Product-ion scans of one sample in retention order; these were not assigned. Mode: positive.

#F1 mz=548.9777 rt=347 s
- 503.0484 | 100
- 503.9987 | 26
- 461.0598 | 26
- 532.0320 | 13
- 532.9999 | 10
- 531.0277 | 8
- 462.0755 | 8

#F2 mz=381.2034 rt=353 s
- 363.1593 | 100
- 361.1546 | 38
- 345.1514 | 24
- 191.0862 | 17
- 364.1150 | 17
- 343.1746 | 17
- 362.1664 | 13
- 327.1241 | 13
- 305.1570 | 9
- 344.1467 | 9
- 211.1392 | 7
- 328.1944 | 4
- 287.2065 | 4
- 193.1973 | 4
- 346.1376 | 4

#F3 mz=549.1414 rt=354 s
- 503.0889 | 100
- 461.0758 | 80
- 533.0419 | 61
- 530.9973 | 32
- 504.0786 | 29
- 327.0095 | 25
- 515.0129 | 25
- 529.0482 | 22
- 328.0241 | 20
- 516.9572 | 20
- 533.9974 | 18
- 329.0227 | 18
- 530.0852 | 18
- 532.0585 | 17
- 489.0057 | 16
- 487.0641 | 15
- 329.9273 | 14
- 326.0370 | 14
- 501.0194 | 13
- 547.1409 | 11
- 420.0352 | 9
- 507.9266 | 9

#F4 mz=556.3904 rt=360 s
- 512.0563 | 100
- 538.0220 | 50
- 513.0513 | 25
- 500.9800 | 21
- 540.0708 | 19
- 509.9988 | 16
- 539.0106 | 14
- 541.0314 | 13
- 466.1029 | 12
- 514.0648 | 8
- 494.0673 | 7
- 338.9880 | 7
- 444.9622 | 7
- 542.0061 | 7
- 473.0591 | 6
- 495.0455 | 5
- 467.0316 | 5
- 459.0536 | 4
- 468.1116 | 4

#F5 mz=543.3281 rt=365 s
- 324.9892 | 100
- 524.9990 | 45
- 326.0140 | 18
- 499.0119 | 17
- 525.9926 | 14
- 497.0051 | 12
- 514.9977 | 9
- 469.0045 | 7
- 278.9706 | 7
- 526.9862 | 5

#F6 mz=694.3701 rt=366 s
- 396.0703 | 100
- 394.0579 | 94
- 658.0127 | 85
- 678.0604 | 67
- 676.0209 | 61
- 660.0146 | 55
- 556.0823 | 48
- 414.0613 | 46
- 378.0688 | 40
- 538.0436 | 36
- 554.0165 | 26
- 659.0204 | 26
- 395.0336 | 24
- 677.0377 | 23
- 350.0909 | 22
- 614.0602 | 21
- 639.9739 | 16
- 520.0529 | 16
- 517.0333 | 13
- 412.0858 | 10
- 348.0370 | 9
- 399.1829 | 8

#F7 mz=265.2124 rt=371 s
- 219.0561 | 100
- 203.0383 | 66
- 191.1074 | 38
- 228.9817 | 23
- 247.1042 | 17
- 204.0322 | 12
- 176.9998 | 10
- 220.1245 | 8
- 208.9744 | 8
- 175.0725 | 7
- 245.1307 | 7
- 201.0943 | 5
- 163.0405 | 5

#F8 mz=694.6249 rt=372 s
- 396.0524 | 100
- 678.0374 | 86
- 660.0351 | 62
- 556.0337 | 47
- 414.0753 | 46
- 538.0413 | 36
- 378.0956 | 33
- 394.0264 | 21
- 676.0347 | 17
- 658.0356 | 17
- 677.0481 | 15
- 520.0557 | 12
- 516.9780 | 10
- 650.1317 | 10
- 659.0476 | 9
- 554.0371 | 8
- 432.0586 | 8
- 401.1076 | 8
- 350.0285 | 8
- 457.9951 | 7
- 440.0381 | 7
- 412.0367 | 6

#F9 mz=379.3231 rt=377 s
- 361.1607 | 100
- 343.1680 | 86
- 362.1443 | 22
- 344.1600 | 21
- 325.1657 | 19
- 307.1630 | 6
- 360.1329 | 4
- 297.1645 | 4

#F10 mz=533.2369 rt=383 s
- 515.0116 | 100
- 497.0215 | 96
- 471.0542 | 53
- 284.9996 | 50
- 453.0305 | 44
- 489.0658 | 38
- 516.0132 | 32
- 498.0166 | 31
- 487.0248 | 16
- 454.0357 | 16
- 472.0522 | 14
- 490.0639 | 12
- 469.0602 | 9
- 488.0255 | 8
- 286.0197 | 7
- 499.0221 | 7
- 517.0054 | 7
- 514.0815 | 5
- 424.0710 | 4

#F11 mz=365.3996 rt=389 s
- 347.1609 | 100
- 329.1746 | 39
- 348.1745 | 25
- 330.1577 | 11
- 311.1708 | 6

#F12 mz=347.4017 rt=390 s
- 329.1608 | 100
- 330.1749 | 25
- 311.1508 | 16
- 293.2327 | 10
- 189.1629 | 8
- 187.1786 | 5
- 249.0991 | 4

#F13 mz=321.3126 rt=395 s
- 303.0829 | 100
- 285.1147 | 68
- 267.1164 | 60
- 249.1109 | 18
- 181.1449 | 17
- 286.1447 | 16
- 304.0853 | 15
- 175.0997 | 11
- 163.1947 | 10
- 161.0908 | 10
- 257.1263 | 9
- 268.1234 | 8
- 250.0812 | 7
- 239.1735 | 6
- 179.1263 | 5
- 225.0733 | 4

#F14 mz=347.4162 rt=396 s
- 329.1484 | 100
- 311.1744 | 21
- 330.1970 | 19
- 189.1952 | 8
- 293.1647 | 8
- 187.1231 | 8
- 312.1899 | 6
- 221.1023 | 5
- 321.1589 | 5
- 147.1190 | 5

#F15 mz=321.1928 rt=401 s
- 303.1183 | 100
- 285.1139 | 70
- 267.1243 | 49
- 304.0872 | 16
- 249.1251 | 15
- 301.1181 | 14
- 181.1237 | 12
- 163.1097 | 11
- 283.1307 | 11
- 175.0974 | 10
- 286.0925 | 9
- 268.0936 | 9
- 179.1098 | 9
- 239.0823 | 8
- 161.1401 | 8
- 257.1448 | 8
- 193.1528 | 7
- 255.1357 | 6
- 225.0783 | 6
- 302.1181 | 5
- 123.0631 | 4
- 275.1362 | 4

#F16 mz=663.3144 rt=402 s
- 343.1121 | 100
- 344.0896 | 17
- 341.1125 | 13

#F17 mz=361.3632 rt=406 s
- 343.1540 | 100
- 325.1355 | 49
- 344.1091 | 25
- 297.1693 | 25
- 315.1241 | 13
- 326.1575 | 10
- 307.1248 | 9
- 203.0901 | 9
- 345.1432 | 8
- 201.1087 | 7
- 161.0683 | 5
- 269.0945 | 4
- 298.1390 | 4
- 221.1409 | 4

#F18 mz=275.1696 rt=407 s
- 256.9783 | 100
- 229.0150 | 19
- 239.0617 | 19
- 255.2668 | 16
- 185.8967 | 13
- 259.9790 | 12
- 133.1157 | 10
- 206.0532 | 9
- 258.0262 | 9
- 205.2188 | 8
- 258.2037 | 7
- 200.9281 | 6
- 230.0217 | 6
- 255.0262 | 5
- 218.0218 | 5

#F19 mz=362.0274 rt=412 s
- 345.1425 | 100
- 343.1642 | 85
- 327.1281 | 80
- 309.1507 | 54
- 201.0640 | 21
- 223.1743 | 21
- 235.0901 | 17
- 344.1864 | 15
- 205.1823 | 15
- 221.1163 | 15
- 291.1665 | 14
- 281.1620 | 11
- 311.1859 | 10
- 203.1105 | 10
- 317.1726 | 8
- 189.1584 | 8
- 293.1513 | 8
- 187.1984 | 8
- 299.1774 | 6
- 219.0589 | 6
- 211.0886 | 6
- 217.1412 | 6

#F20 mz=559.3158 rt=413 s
- 541.0482 | 100
- 542.0333 | 31
- 323.0388 | 14
- 497.0358 | 14
- 515.0332 | 8
- 469.0725 | 8
- 542.9517 | 7
- 513.0586 | 7
- 531.0021 | 5
- 498.0604 | 5

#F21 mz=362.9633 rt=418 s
- 327.2052 | 100
- 345.1516 | 94
- 309.1581 | 50
- 287.1277 | 46
- 328.1923 | 29
- 221.1373 | 24
- 305.1522 | 23
- 346.1382 | 21
- 343.1813 | 20
- 187.1541 | 20
- 269.1268 | 19
- 249.1825 | 12
- 291.1703 | 12
- 310.1217 | 12
- 203.1289 | 11
- 145.1561 | 10
- 205.1861 | 9
- 288.1441 | 8
- 257.1487 | 8
- 259.1679 | 8
- 185.1293 | 7
- 147.1549 | 7

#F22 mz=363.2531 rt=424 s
- 345.1420 | 100
- 327.1719 | 79
- 343.1799 | 41
- 309.1761 | 31
- 287.1495 | 25
- 346.1363 | 20
- 221.1276 | 18
- 328.1342 | 18
- 269.1677 | 14
- 344.1762 | 14
- 291.1481 | 12
- 305.1499 | 12
- 187.1135 | 11
- 325.1636 | 8
- 223.1842 | 8
- 203.1779 | 7
- 311.2280 | 7
- 145.1430 | 7
- 281.1806 | 7
- 205.1939 | 7
- 310.1401 | 6
- 235.1137 | 6

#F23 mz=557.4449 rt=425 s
- 540.9775 | 100
- 307.0388 | 91
- 308.0045 | 22
- 513.0356 | 9
- 531.0062 | 8

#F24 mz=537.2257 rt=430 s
- 265.0310 | 100
- 272.9884 | 59
- 518.9897 | 31
- 491.0574 | 29
- 451.0331 | 20
- 521.0355 | 18
- 520.0264 | 13
- 492.0411 | 12
- 217.0278 | 12
- 266.0197 | 11
- 494.9618 | 9
- 475.0677 | 7
- 203.0288 | 7
- 244.9937 | 6
- 458.9677 | 5
- 219.0614 | 5
- 447.0533 | 5
- 492.9944 | 5
- 445.0051 | 5
- 518.0579 | 5
- 433.0798 | 5
- 416.9648 | 4

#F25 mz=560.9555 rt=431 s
- 543.0129 | 100
- 517.0165 | 63
- 515.0551 | 54
- 525.0160 | 46
- 541.0070 | 44
- 489.0607 | 30
- 543.9899 | 29
- 497.0652 | 26
- 243.0597 | 24
- 545.0061 | 22
- 341.0356 | 19
- 501.0096 | 19
- 541.9948 | 19
- 525.9800 | 17
- 275.0368 | 15
- 516.0704 | 15
- 531.0743 | 14
- 271.0418 | 14
- 499.0308 | 12
- 518.0267 | 10
- 490.0862 | 8
- 257.0522 | 7

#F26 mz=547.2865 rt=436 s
- 275.0314 | 100
- 273.0090 | 36
- 276.0033 | 14
- 528.9672 | 13
- 217.0232 | 10
- 461.0220 | 9
- 274.0171 | 7
- 497.9503 | 7
- 531.0328 | 5
- 510.9845 | 4
- 257.0065 | 4
- 503.0144 | 4

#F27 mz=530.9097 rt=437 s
- 513.0438 | 100
- 487.0823 | 82
- 514.0143 | 32
- 488.0795 | 31
- 495.0399 | 19
- 485.1176 | 8
- 496.0356 | 7
- 515.0280 | 7
- 467.0525 | 6
- 511.0088 | 5

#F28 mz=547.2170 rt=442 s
- 273.0467 | 100
- 529.0208 | 79
- 501.0483 | 41
- 275.0032 | 34
- 511.0331 | 27
- 519.0342 | 23
- 530.0071 | 22
- 287.0298 | 19
- 274.0326 | 18
- 502.0938 | 15
- 205.0876 | 14
- 485.0262 | 12
- 503.0512 | 12
- 314.9939 | 11
- 247.0564 | 11
- 312.9891 | 9
- 301.0102 | 7
- 527.0251 | 7
- 531.0084 | 6
- 245.9959 | 6
- 177.0549 | 6
- 299.9962 | 6

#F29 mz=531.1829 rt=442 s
- 487.0628 | 100
- 259.0018 | 41
- 513.0165 | 33
- 488.0544 | 22
- 272.9790 | 20
- 514.0345 | 14
- 485.0588 | 9
- 469.0757 | 7
- 471.0431 | 7
- 445.0849 | 6
- 495.0029 | 6
- 217.0594 | 5
- 260.0488 | 5
- 486.0614 | 4
- 512.0003 | 4

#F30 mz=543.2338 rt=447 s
- 245.0080 | 100
- 299.0084 | 87
- 501.0596 | 37
- 515.0148 | 35
- 524.9767 | 34
- 202.9938 | 26
- 296.9926 | 21
- 523.9587 | 19
- 175.0209 | 17
- 246.0013 | 16
- 516.0583 | 14
- 525.9867 | 13
- 300.0084 | 11
- 517.0026 | 9
- 298.0103 | 9
- 497.0225 | 8
- 526.9971 | 8
- 499.0179 | 6
- 506.9921 | 5
- 337.9486 | 4

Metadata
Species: Fungi
Mass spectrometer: amaZon X
Study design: Crude extracts of many fungal strains isolated from plant root endosphere were profiled by UPLC-ESI-MS/MS for chemotaxonomy. Each run is a different strain in pure culture.
Preparation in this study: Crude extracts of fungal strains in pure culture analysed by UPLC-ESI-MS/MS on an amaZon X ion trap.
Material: crude extract of pure fungal culture
Setting: root endosphere isolate
Method: UPLC-ESI-MS/MS, amaZon X
Dataset: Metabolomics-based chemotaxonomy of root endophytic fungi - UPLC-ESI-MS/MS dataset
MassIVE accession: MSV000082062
